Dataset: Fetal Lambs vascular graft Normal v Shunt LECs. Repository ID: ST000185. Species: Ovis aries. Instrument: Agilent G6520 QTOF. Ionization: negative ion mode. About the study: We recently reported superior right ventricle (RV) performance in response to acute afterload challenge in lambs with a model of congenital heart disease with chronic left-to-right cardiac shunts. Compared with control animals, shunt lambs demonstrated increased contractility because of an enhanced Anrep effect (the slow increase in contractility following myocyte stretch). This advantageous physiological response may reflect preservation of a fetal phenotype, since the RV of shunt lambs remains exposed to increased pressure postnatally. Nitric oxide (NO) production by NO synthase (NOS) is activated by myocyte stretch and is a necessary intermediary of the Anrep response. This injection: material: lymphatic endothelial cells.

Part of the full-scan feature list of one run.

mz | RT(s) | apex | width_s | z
1007.603 | 567 | 1.3e3 | 40 | -
763.448 | 568 | 3.8e3 | 159 | -
997.283 | 568 | 3.7e3 | 165 | -
827.397 | 568 | 2.8e3 | 164 | -
1087.541 | 568 | 2.0e3 | 144 | -
940.318 | 569 | 4.3e3 | 165 | -
1173.151 | 569 | 2.4e3 | 55 | -
732.470 | 570 | 4.4e3 | 68 | -
705.489 | 570 | 2.0e3 | 79 | -
652.521 | 570 | 1.9e3 | 99 | -
388.826 | 570 | 1.4e3 | 11 | -
1127.513 | 571 | 1.5e3 | 84 | -
770.436 | 571 | 1.4e3 | 88 | -
709.482 | 572 | 1.8e3 | 146 | -
282.252 | 572 | 1.8e3 | 38 | -
1068.888 | 572 | 1.7e3 | 152 | -
311.171 | 572 | 1.7e3 | 21 | -
1108.192 | 572 | 1.7e3 | 47 | -
1108.860 | 572 | 1.4e3 | 44 | -
969.813 | 572 | 1.4e3 | 35 | -
319.233 | 572 | 1.3e3 | 14 | -
916.331 | 573 | 3.0e3 | 166 | -
944.312 | 573 | 2.3e3 | 135 | -
1066.893 | 573 | 1.9e3 | 75 | -
645.532 | 573 | 1.7e3 | 61 | -
826.398 | 574 | 4.4e3 | 165 | -
1001.273 | 574 | 4.4e3 | 166 | 1
1106.863 | 574 | 1.8e3 | 134 | -
820.408 | 574 | 1.6e3 | 54 | -
860.368 | 574 | 1.3e3 | 120 | -
590.568 | 575 | 2.5e3 | 151 | -
1086.877 | 575 | 2.0e3 | 60 | -
1126.181 | 575 | 2.0e3 | 67 | -
1172.150 | 575 | 1.9e3 | 42 | -
1004.262 | 575 | 1.6e3 | 16 | -
1152.159 | 575 | 1.4e3 | 120 | -
624.540 | 577 | 4.4e3 | 165 | -
274.792 | 577 | 3.2e3 | 155 | -
135.030 | 577 | 2.7e3 | 34 | -
976.286 | 577 | 2.2e3 | 165 | -
1147.496 | 578 | 1.6e3 | 56 | -
1084.884 | 578 | 1.3e3 | 27 | -
887.357 | 579 | 1.4e3 | 8 | -
196.874 | 579 | 1.4e3 | 26 | -
1120.186 | 580 | 2.1e3 | 165 | -
733.470 | 580 | 2.1e3 | 59 | -
739.459 | 581 | 2.9e3 | 165 | -
966.818 | 581 | 2.0e3 | 53 | -
1128.842 | 581 | 1.2e3 | 50 | -
390.713 | 582 | 1.9e3 | 40 | -
1049.566 | 583 | 1.3e3 | 76 | -
325.186 | 584 | 1.8e3 | 8 | -
192.883 | 586 | 1.5e3 | 29 | -
1066.225 | 587 | 2.0e3 | 57 | -
887.351 | 587 | 1.4e3 | 31 | 1
755.984 | 588 | 2.0e3 | 125 | -
965.321 | 589 | 1.2e3 | 38 | -
319.231 | 590 | 1.3e3 | 30 | -
856.980 | 591 | 1.6e3 | 123 | -
1005.983 | 594 | 1.7e3 | 122 | -
388.827 | 594 | 1.5e3 | 36 | -
681.499 | 595 | 1.9e3 | 23 | -
254.900 | 596 | 2.6e3 | 47 | -
186.915 | 596 | 1.6e3 | 70 | -
983.263 | 596 | 1.4e3 | 8 | -
1034.240 | 598 | 2.8e3 | 17 | -
390.708 | 599 | 1.7e3 | 7 | -
325.184 | 599 | 1.5e3 | 25 | -
390.828 | 601 | 1.4e3 | 39 | -
131.046 | 602 | 2.7e3 | 17 | -
252.902 | 602 | 1.9e3 | 13 | -
245.043 | 604 | 1.5e3 | 32 | -
164.836 | 605 | 2.9e3 | 60 | -
675.511 | 605 | 1.9e3 | 10 | -
305.214 | 605 | 1.7e3 | 10 | -
959.974 | 606 | 2.4e3 | 125 | -
256.897 | 607 | 2.0e3 | 61 | -
173.104 | 607 | 1.6e3 | 27 | -
1066.222 | 607 | 1.4e3 | 13 | -
252.904 | 608 | 1.9e3 | 9 | -
390.707 | 608 | 1.4e3 | 6 | -
918.327 | 608 | 1.4e3 | 81 | -
201.802 | 609 | 2.5e3 | 49 | -
188.912 | 609 | 1.5e3 | 90 | -
190.908 | 609 | 1.4e3 | 5 | -
144.067 | 610 | 2.0e3 | 70 | -
282.254 | 610 | 1.4e3 | 9 | -
146.081 | 612 | 3.2e3 | 8 | -
477.784 | 613 | 3.0e3 | 4 | -
421.823 | 613 | 2.1e3 | 4 | -
213.889 | 613 | 1.5e3 | 12 | -
361.866 | 614 | 4.4e3 | 5 | -
359.870 | 614 | 3.6e3 | 4 | -
278.829 | 614 | 3.5e3 | 4 | -
250.835 | 614 | 2.9e3 | 4 | -
243.954 | 614 | 2.8e3 | 6 | -
276.832 | 614 | 2.7e3 | 4 | -
537.738 | 614 | 2.2e3 | 4 | -
535.742 | 614 | 2.2e3 | 4 | -
303.909 | 614 | 2.0e3 | 5 | -
